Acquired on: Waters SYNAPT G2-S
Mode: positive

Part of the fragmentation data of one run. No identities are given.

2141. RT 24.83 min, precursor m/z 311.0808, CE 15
{128.0654, 14%}
{132.9009, 13%}
{140.9616, 15%}
{163.1711, 12%}
{163.9401, 8%}
{180.9057, 8%}
{188.8686, 8%}
{206.9006, 13%}
{207.0782, 8%}
{209.8718, 87%}
{209.8772, 100%}
{210.8687, 22%}
{210.8770, 32%}
{211.8707, 35%}
{211.8868, 13%}
{212.8790, 12%}
{223.1385, 12%}
{227.8777, 8%}
{227.8896, 22%}
{250.8965, 8%}
{250.9011, 24%}
{255.0950, 22%}

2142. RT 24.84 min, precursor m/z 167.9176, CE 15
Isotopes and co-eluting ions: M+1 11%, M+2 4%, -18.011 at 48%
{104.9601, 63%}
{108.1658, 83%}
{130.5156, 58%}
{134.9470, 77%}
{161.2447, 100%}

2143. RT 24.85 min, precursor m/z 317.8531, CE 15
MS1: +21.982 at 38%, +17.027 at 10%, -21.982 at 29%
{111.0032, 22%}
{130.9073, 22%}
{132.9040, 22%}
{140.9154, 26%}
{179.8431, 34%}
{183.8238, 23%}
{184.8865, 24%}
{184.9233, 35%}
{185.2245, 23%}
{199.9892, 36%}
{209.8732, 36%}
{212.8711, 21%}
{228.9075, 32%}
{229.8450, 26%}
{233.8348, 100%}
{236.8758, 21%}
{237.8535, 21%}
{252.8390, 22%}
{257.8847, 29%}
{270.8650, 33%}
{283.8569, 25%}
{307.3578, 35%}

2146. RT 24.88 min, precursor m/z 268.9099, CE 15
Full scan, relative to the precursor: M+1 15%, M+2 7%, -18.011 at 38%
{105.0668, 32%}
{107.9323, 28%}
{114.9208, 51%}
{126.0771, 30%}
{132.9039, 81%}
{144.9402, 41%}
{168.8696, 25%}
{172.8577, 31%}
{180.9229, 25%}
{182.9339, 39%}
{189.8741, 27%}
{192.8701, 66%}
{200.1279, 25%}
{208.8741, 32%}
{209.8798, 43%}
{210.8813, 69%}
{211.8773, 40%}
{212.8648, 29%}
{220.8851, 29%}
{235.2609, 100%}
{240.9280, 25%}
{255.0972, 26%}

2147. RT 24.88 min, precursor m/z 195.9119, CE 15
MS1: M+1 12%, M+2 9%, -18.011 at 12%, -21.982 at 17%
{109.8618, 47%}
{120.9533, 100%}
{124.8955, 38%}
{129.8909, 30%}
{136.0496, 36%}
{136.8978, 32%}
{137.0959, 66%}
{138.9638, 30%}
{139.0510, 55%}
{156.9026, 55%}
{166.1738, 62%}
{168.0754, 55%}

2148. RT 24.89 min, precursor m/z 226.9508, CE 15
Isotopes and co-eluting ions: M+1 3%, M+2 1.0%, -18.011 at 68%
{109.0774, 45%}
{130.9045, 43%}
{131.9175, 75%}
{132.9088, 81%}
{133.1456, 48%}
{134.9037, 88%}
{135.8737, 35%}
{140.8781, 32%}
{149.9031, 37%}
{149.9098, 100%}
{150.9059, 50%}
{152.8980, 27%}
{156.8863, 48%}
{157.0632, 35%}
{161.9056, 32%}
{166.9211, 43%}
{166.9354, 35%}
{167.9137, 43%}
{167.9195, 53%}
{168.9130, 91%}
{168.9233, 32%}
{210.0357, 28%}

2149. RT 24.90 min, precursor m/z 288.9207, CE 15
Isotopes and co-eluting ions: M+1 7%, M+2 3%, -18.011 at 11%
{126.8779, 41%}
{127.8860, 59%}
{129.8833, 84%}
{156.8889, 43%}
{157.8951, 61%}
{172.8549, 73%}
{176.0910, 90%}
{193.8731, 73%}
{196.8725, 88%}
{198.9300, 51%}
{204.8861, 47%}
{208.8786, 69%}
{209.8716, 100%}
{209.8875, 45%}
{210.8731, 45%}
{211.8635, 92%}
{211.8742, 51%}
{214.8207, 63%}
{229.8814, 57%}
{237.8559, 59%}
{246.0065, 53%}
{248.8676, 59%}

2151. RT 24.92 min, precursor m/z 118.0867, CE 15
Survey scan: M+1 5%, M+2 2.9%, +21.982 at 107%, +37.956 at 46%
{102.5893, 83%}
{105.4813, 60%}
{108.1379, 64%}
{118.0871, 100%}

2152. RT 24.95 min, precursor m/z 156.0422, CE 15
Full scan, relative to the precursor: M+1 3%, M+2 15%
{115.9673, 100%}

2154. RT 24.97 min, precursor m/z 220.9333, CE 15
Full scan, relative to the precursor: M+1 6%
{116.9337, 20%}
{118.9369, 35%}
{120.9260, 67%}
{130.9058, 17%}
{130.9337, 17%}
{132.9034, 18%}
{133.9101, 100%}
{134.8987, 24%}
{134.9089, 20%}
{134.9204, 39%}
{148.9091, 17%}
{149.0212, 28%}
{150.0500, 18%}
{151.9236, 57%}
{152.0595, 34%}
{152.9196, 25%}
{165.0683, 40%}
{172.9032, 22%}
{178.9173, 24%}
{178.9411, 17%}
{207.0333, 16%}

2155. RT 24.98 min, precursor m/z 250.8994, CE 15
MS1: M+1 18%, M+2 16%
{106.9496, 47%}
{119.0465, 63%}
{119.0597, 30%}
{128.8734, 39%}
{130.9579, 37%}
{133.9056, 86%}
{133.9129, 29%}
{134.8758, 29%}
{134.8975, 51%}
{134.9456, 42%}
{147.8783, 30%}
{149.9093, 42%}
{150.9187, 53%}
{151.9230, 100%}
{152.9236, 33%}
{170.9209, 38%}
{185.8672, 30%}
{185.9265, 30%}
{185.9341, 35%}
{201.2549, 38%}
{202.8761, 51%}
{209.0206, 37%}
